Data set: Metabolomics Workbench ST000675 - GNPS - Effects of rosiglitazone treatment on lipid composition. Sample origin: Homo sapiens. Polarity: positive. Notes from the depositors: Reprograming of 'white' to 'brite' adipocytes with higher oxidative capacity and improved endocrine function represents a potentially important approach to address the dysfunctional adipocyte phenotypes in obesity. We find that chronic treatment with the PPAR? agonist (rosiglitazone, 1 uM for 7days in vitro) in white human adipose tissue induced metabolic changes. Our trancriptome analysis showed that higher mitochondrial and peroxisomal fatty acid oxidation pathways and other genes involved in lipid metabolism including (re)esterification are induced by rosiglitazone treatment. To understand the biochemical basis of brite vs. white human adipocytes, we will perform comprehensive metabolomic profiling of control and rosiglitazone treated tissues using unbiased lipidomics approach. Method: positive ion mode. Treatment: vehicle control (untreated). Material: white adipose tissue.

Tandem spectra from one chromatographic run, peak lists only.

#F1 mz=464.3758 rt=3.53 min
M/Z, I(rel) [%]
73.0494, 4
74.0979, 9
137.0974, 4
147.0655, 12
165.0903, 100
207.0330, 3
223.0622, 6
341.0172, 44
343.0125, 4
429.0890, 75
429.3734, 85
447.0927, 34
447.1122, 18
464.3720, 6
464.3824, 12

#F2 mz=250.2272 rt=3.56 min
M/Z, I(rel) [%]
123.0792, 5
124.0887, 34
125.1047, 3
166.1327, 54
167.1568, 4
208.1814, 62
233.1790, 4
250.2270, 100

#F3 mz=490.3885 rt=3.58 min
M/Z, I(rel) [%]
83.0855, 5
83.0938, 3
100.1135, 35
151.0977, 8
490.3862, 100

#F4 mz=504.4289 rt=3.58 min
M/Z, I(rel) [%]
59.0638, 6
133.0651, 4
164.0756, 3
165.0836, 2
309.2913, 2
321.2838, 3
353.2019, 3
421.2083, 5
428.3644, 100
446.3728, 52
469.3467, 12
504.4304, 34

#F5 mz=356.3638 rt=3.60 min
M/Z, I(rel) [%]
59.0653, 33
69.0433, 7
88.1130, 45
121.0615, 19
133.0651, 20
249.1842, 100
253.1312, 21
253.1435, 7
339.3058, 24
339.3201, 20

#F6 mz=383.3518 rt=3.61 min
M/Z, I(rel) [%]
79.0562, 28
81.0717, 29
102.0898, 32
109.1013, 100
123.1240, 53
127.1165, 9
278.9748, 53
325.2975, 43
351.3241, 30
365.3446, 61

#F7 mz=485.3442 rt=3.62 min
M/Z, I(rel) [%]
214.9930, 15
424.9901, 43
485.3392, 100

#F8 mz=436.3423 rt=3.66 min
M/Z, I(rel) [%]
71.0872, 2
84.0842, 1
113.1341, 1
149.0220, 44
167.0327, 9
279.1569, 11
315.9932, 2
391.2849, 59
419.3061, 3
436.3412, 100

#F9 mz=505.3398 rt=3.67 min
M/Z, I(rel) [%]
59.0638, 7
339.0054, 11
385.0636, 9
385.1675, 12
445.0130, 3
505.3389, 100

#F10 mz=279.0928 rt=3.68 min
M/Z, I(rel) [%]
98.9755, 51
129.0675, 5
149.0239, 31
158.9943, 34
159.0315, 28
173.0541, 2
177.0076, 6
201.0477, 69
205.0883, 3
219.0035, 2
219.0574, 12
279.0907, 100

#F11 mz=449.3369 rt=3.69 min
M/Z, I(rel) [%]
59.0638, 44
238.9507, 4
284.9907, 3
326.9391, 7
404.9382, 2
408.3450, 2
449.3381, 100

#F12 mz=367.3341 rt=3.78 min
M/Z, I(rel) [%]
59.0652, 6
84.0879, 11
88.1127, 14
127.0768, 7
143.1510, 10
209.0795, 6
238.1421, 22
247.2367, 6
263.0120, 37
266.1712, 11
266.2182, 7
277.2480, 7
279.0925, 44
280.0955, 76
280.2032, 24
284.1503, 7
307.0162, 14
307.0620, 11
325.1768, 7
349.2732, 11
350.3370, 11
367.3338, 100

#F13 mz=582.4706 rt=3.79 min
M/Z, I(rel) [%]
88.1142, 38
95.0889, 3
135.0826, 11
146.1014, 8
159.0767, 20
201.1190, 13
365.2384, 18
385.2955, 12
403.3166, 31
436.3011, 20
490.3495, 71
537.3896, 7
564.4013, 54
582.4683, 100

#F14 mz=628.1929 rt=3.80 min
M/Z, I(rel) [%]
147.0655, 2
149.0462, 3
207.0334, 7
223.0624, 21
241.0758, 4
266.9968, 23
281.0515, 18
297.0819, 8
341.0157, 16
355.0707, 75
371.1020, 100
389.1155, 2
429.0716, 3
429.0894, 15
445.1172, 19
593.1497, 3
593.1725, 4
611.1562, 3
628.1962, 84

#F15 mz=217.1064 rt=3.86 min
M/Z, I(rel) [%]
54.9859, 2
59.0590, 2
59.0666, 5
98.9746, 34
111.0454, 15
139.0088, 6
157.0128, 3
157.0278, 9
158.0071, 8
158.0132, 5
173.0749, 2
173.0851, 5
175.9836, 8
217.1029, 100

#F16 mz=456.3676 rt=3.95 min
M/Z, I(rel) [%]
57.0717, 5
97.1034, 5
133.1027, 4
149.1324, 6
203.1799, 2
315.3016, 12
333.2962, 9
333.3209, 41
351.3279, 38
361.3056, 10
415.2789, 7
439.3372, 100
439.3908, 14

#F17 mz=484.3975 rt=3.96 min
M/Z, I(rel) [%]
88.1092, 5
424.0598, 7
443.3467, 57
449.3966, 7
484.3972, 100

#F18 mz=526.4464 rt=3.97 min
M/Z, I(rel) [%]
88.1144, 100
89.0630, 4
326.9598, 31
339.3061, 24
375.2566, 25
404.0255, 9
413.2677, 61
509.4034, 10
526.4509, 96

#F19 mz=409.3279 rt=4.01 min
M/Z, I(rel) [%]
71.0878, 7
113.1297, 3
121.0324, 3
149.0220, 100
149.0421, 3
150.0267, 64
167.0340, 29
168.0374, 4
262.1510, 8
279.1596, 3
280.1674, 23
346.9467, 8
391.0070, 4
392.2853, 95
409.3307, 69

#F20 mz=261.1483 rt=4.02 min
M/Z, I(rel) [%]
83.0005, 11
96.9536, 6
98.9773, 100
99.9786, 15
139.0030, 4
140.0011, 24
141.0062, 21
142.0901, 4
158.9973, 19
159.0367, 61
160.0417, 4
161.0925, 8
201.0225, 13
201.0615, 17

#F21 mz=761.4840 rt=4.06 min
M/Z, I(rel) [%]
179.1052, 5
203.1421, 2
219.1737, 96
688.3943, 3
744.4601, 12
761.4824, 100

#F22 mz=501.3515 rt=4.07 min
M/Z, I(rel) [%]
347.9427, 100

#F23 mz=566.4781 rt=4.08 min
M/Z, I(rel) [%]
88.1126, 18
133.1020, 5
137.0921, 5
147.1168, 3
161.1289, 4
172.1132, 4
199.1455, 5
243.2045, 3
284.1995, 9
296.2170, 5
349.2616, 5
361.2588, 9
362.2642, 11
368.1617, 5
369.3529, 100
372.2391, 4
391.2808, 5
427.3012, 6
429.3152, 4
486.3387, 3
486.3547, 5
566.4836, 47

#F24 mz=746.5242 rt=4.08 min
M/Z, I(rel) [%]
163.1124, 3
164.1197, 1
184.0698, 8
203.1439, 1
219.1742, 33
220.1774, 21
701.3785, 1
729.4725, 8
746.5189, 100

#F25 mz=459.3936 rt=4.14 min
M/Z, I(rel) [%]
59.0620, 5
69.0481, 39
88.1133, 100
89.1164, 27
165.0924, 9
376.3045, 10
399.3195, 17
417.1598, 11
424.3708, 18
442.3790, 16
459.3972, 72

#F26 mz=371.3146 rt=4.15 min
M/Z, I(rel) [%]
57.0737, 4
59.0640, 39
71.0931, 3
83.0508, 2
101.0648, 12
111.0453, 26
128.9520, 4
129.0554, 49
147.0705, 4
203.0654, 4
241.1706, 9
241.1866, 5
251.0531, 3
251.1146, 2
259.1849, 13
290.2558, 2
311.0333, 7
371.3128, 100

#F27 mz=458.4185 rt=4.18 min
M/Z, I(rel) [%]
59.0594, 3
88.1137, 23
95.0842, 3
107.0882, 3
133.0904, 12
149.1368, 4
161.1270, 7
175.1575, 17
191.1791, 2
398.2921, 22
423.3687, 26
424.2419, 3
441.3912, 13
458.4140, 100

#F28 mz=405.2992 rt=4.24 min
M/Z, I(rel) [%]
57.0742, 9
59.0629, 8
71.0828, 3
71.0878, 23
85.0980, 4
85.1065, 6
127.1514, 14
149.0270, 62
187.0862, 11
222.8878, 6
261.1497, 3
281.0574, 3
284.8799, 10
322.1956, 7
322.2133, 15
344.9959, 8
379.0926, 8
405.2955, 100

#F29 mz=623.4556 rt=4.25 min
M/Z, I(rel) [%]
59.0634, 12
400.1501, 1
519.1350, 2
565.4158, 1
606.3033, 6
621.4799, 3
623.4562, 100

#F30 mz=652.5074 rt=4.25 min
M/Z, I(rel) [%]
88.1135, 32
261.1075, 1
262.1061, 2
635.3937, 3
652.5076, 100
